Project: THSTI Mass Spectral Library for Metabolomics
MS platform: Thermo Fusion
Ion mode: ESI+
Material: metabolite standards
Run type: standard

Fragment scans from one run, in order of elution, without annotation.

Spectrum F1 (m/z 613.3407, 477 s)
m/z|Int.
56.9932|4
81.0601|4
104.9297|5
206.1988|5
220.8094|5
225.2276|5
257.0487|6
293.0534|4
294.9059|4
395.0002|5
512.3085|5
613.3411|100

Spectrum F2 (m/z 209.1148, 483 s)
m/z|Int.
70.8834|22
84.9605|100
94.8857|24
94.8890|28
179.8990|23
201.8793|25

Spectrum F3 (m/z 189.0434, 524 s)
m/z|Int.
84.9600|100
86.0563|7
86.9629|5
151.1867|5

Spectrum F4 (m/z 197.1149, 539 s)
m/z|Int.
78.9260|13
90.9485|84
91.9563|100
104.9643|94
118.9430|18
119.9508|36
132.9038|21
159.0500|13
159.0658|13

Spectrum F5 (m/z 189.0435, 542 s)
m/z|Int.
62.9646|6
71.9484|6
84.9604|100
102.9710|7
108.8548|5
123.9506|6
136.0730|6

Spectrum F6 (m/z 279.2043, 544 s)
m/z|Int.
80.9485|12
84.9604|14
149.0235|100
158.9291|14
176.9398|3
186.9243|4
195.9619|3
201.0478|5
203.9046|3
203.9161|3
204.9348|4
219.0570|29
223.1760|3
232.9290|5

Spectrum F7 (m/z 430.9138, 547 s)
m/z|Int.
90.9770|100
103.9945|12
107.1410|11
158.9647|46
235.0819|14
267.0724|14
285.1836|14

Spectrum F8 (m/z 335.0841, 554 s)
m/z|Int.
189.8106|5
219.0531|6
267.0971|100
307.0872|22

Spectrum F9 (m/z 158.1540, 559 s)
m/z|Int.
84.9599|100
102.0922|13
102.9706|10
158.1553|5

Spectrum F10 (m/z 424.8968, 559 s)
m/z|Int.
50.6923|5
52.2310|6
53.2435|6
58.4200|6
62.1605|6
79.6121|6
84.1329|5
90.9769|100
106.6223|6
159.4931|7
169.4590|7
173.5174|13
173.5253|22
199.3707|7
209.5997|6
219.8398|6
220.9363|34
226.3437|6
393.4916|6

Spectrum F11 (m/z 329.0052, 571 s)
m/z|Int.
51.0372|6
98.9844|100
107.9962|5
108.9671|5
112.0724|5
316.3510|7

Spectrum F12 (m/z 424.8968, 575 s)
m/z|Int.
54.9223|4
90.9769|100
202.8125|5
220.9347|56
224.9793|5
232.9299|5
356.1542|7
411.3198|6

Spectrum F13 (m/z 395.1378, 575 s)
m/z|Int.
85.0111|17
125.0098|18
138.0974|18
163.9948|19
180.2030|18
293.0713|40
311.0829|29
349.1340|79
367.1234|19
367.1464|100
382.6562|18

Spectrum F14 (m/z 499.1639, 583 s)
m/z|Int.
89.0310|3
90.9769|46
98.9762|55
116.9867|8
124.9911|47
143.0017|100
148.0699|4
158.9642|48
161.0123|32
170.9978|9
185.0120|80
203.0237|13
233.0486|28
235.0654|8
247.0658|4
251.0594|30
259.0642|40
265.0766|7
277.0747|37
295.0877|20
297.3348|4
319.0872|5
337.0987|4
349.3040|4
349.4084|5
365.0937|21
453.1603|30
471.1732|24
499.1697|8

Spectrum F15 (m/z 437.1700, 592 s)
m/z|Int.
90.9771|13
243.0995|11
259.0945|5
303.1204|100

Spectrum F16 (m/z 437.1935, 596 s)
m/z|Int.
75.1018|2
81.0651|2
90.9772|3
95.0682|2
142.1588|2
157.9988|2
169.0484|2
303.1228|9
437.1974|100

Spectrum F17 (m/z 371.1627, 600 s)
m/z|Int.
64.9330|24
90.9775|100
91.0580|27
114.0329|23
218.8291|26
285.0117|36
312.0964|27
371.1655|53

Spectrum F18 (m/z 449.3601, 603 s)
m/z|Int.
72.9298|6
90.9773|14
290.2373|8
309.2049|12
372.1939|7
449.3611|100

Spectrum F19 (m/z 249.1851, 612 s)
m/z|Int.
84.9605|89
91.0811|21
98.9760|25
153.8719|19
174.9013|23
191.9154|24
192.9122|45
193.1239|100
210.9229|29
233.1557|41
249.1866|94

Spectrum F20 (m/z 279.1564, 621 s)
m/z|Int.
80.9486|10
84.9600|19
124.0723|2
134.9286|2
149.0235|100
158.9278|22
176.9397|13
186.9241|8
201.0482|13
204.9350|10
214.9193|3
219.0572|49
220.0612|3
222.9444|3
232.9296|8
244.0829|2

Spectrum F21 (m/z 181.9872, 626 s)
m/z|Int.
84.9607|100
102.9715|11

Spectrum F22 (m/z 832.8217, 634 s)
m/z|Int.
86.9819|4
90.9774|17
158.9651|7
217.7576|5
220.9364|25
224.0800|4
239.1169|5
268.8947|4
288.9220|100
360.3264|5
361.7393|4

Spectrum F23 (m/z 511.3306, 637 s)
m/z|Int.
90.9769|7
167.0018|4
185.0121|28
203.0228|100
204.0265|2
217.0384|9
220.9350|4
221.0333|31
325.1687|23
343.1794|82
344.1823|6
357.1951|6
361.1903|7

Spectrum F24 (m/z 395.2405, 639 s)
m/z|Int.
86.8924|75
134.0972|100
178.2240|77
206.8341|91
309.9169|84
353.0623|87

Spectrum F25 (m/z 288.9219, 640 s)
m/z|Int.
90.9769|100
99.5942|2
173.5181|21
173.5278|16

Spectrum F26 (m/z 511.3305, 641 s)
m/z|Int.
90.9769|10
185.0123|35
203.0229|100
204.0265|2
217.0385|7
220.9346|4
221.0335|31
325.1689|26
343.1795|83
344.1828|5
357.1953|5
361.1898|6

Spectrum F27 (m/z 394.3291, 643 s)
m/z|Int.
61.0708|92
123.0777|90
298.1958|100
350.0158|87

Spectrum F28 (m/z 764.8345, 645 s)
m/z|Int.
90.9774|18
158.9647|7
203.0346|4
220.9366|38
227.1186|4
288.9221|100
305.9061|4
313.8792|4
322.6634|4
405.0942|4
757.1594|4

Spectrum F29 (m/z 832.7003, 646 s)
m/z|Int.
57.9747|2
90.9773|6
144.0895|2
206.8092|2
220.9362|10
288.9223|36
325.8374|2
360.3239|100
361.3302|8
406.3295|49
407.3344|4
449.3625|3
481.2316|2
498.1991|2

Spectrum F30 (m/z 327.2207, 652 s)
m/z|Int.
60.0527|4
109.0393|4
144.9658|4
146.8863|3
177.1576|3
295.1952|34
313.2053|100
314.2101|4
327.2224|5

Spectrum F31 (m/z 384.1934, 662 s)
m/z|Int.
52.8992|60
61.9156|50
62.9862|67
90.9774|86
97.1020|100
110.9701|45
125.8869|53
247.9239|58

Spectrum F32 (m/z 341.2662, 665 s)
m/z|Int.
77.9307|4
80.9485|6
88.0765|26
90.9774|27
102.0920|9
116.1079|6
126.9574|5
158.1150|4
161.1964|4
251.2550|5
291.2313|4
341.2665|100

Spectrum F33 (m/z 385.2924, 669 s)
m/z|Int.
82.9327|2
135.9690|2
185.0136|10
198.7764|2
199.0294|12
214.2620|2
217.0385|73
217.1074|2
218.0430|3
231.0552|6
235.0492|19
259.7321|2
273.7854|2
297.7014|2
322.3282|2
385.2928|100

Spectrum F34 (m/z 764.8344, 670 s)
m/z|Int.
90.9776|17
108.0679|3
127.9567|3
143.0198|4
158.9653|7
164.8904|3
212.1845|4
220.9348|32
226.9523|4
288.9223|100
297.3611|4
340.2664|3

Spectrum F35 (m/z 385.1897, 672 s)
m/z|Int.
79.9940|3
127.0226|3
155.9758|4
174.0522|4
185.0134|14
199.0293|19
203.0239|5
217.0385|100
231.0564|4
235.0508|21
303.3238|3
307.7582|4

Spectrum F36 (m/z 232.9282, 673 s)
m/z|Int.
84.9600|100
142.0129|15
153.0578|18
174.1294|14
177.0397|15

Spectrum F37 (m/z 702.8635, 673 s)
m/z|Int.
84.0249|4
90.9768|30
100.9971|4
112.1266|5
137.8493|4
158.9642|51
182.7849|4
220.9359|6
226.9518|100
248.7773|4
288.9237|5
457.7076|4
526.2362|4

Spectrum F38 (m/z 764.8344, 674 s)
m/z|Int.
63.0580|3
90.9770|26
111.8498|3
141.9333|4
158.9650|4
220.9347|34
226.9527|5
288.9221|100
418.7257|4
521.2059|3
617.1272|3

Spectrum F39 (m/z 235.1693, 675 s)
m/z|Int.
73.9721|7
74.9039|6
80.9486|9
84.9600|100
87.0812|14
115.0073|21
133.0183|6
145.1261|7
147.0335|9
149.1632|7
158.9059|8
176.9173|7
179.1077|14
219.8782|8
235.1712|7

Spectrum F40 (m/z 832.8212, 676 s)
m/z|Int.
71.9090|5
90.9774|31
158.9646|6
217.1495|5
220.9349|36
288.9223|100
350.8961|7
587.4005|6
598.9806|5
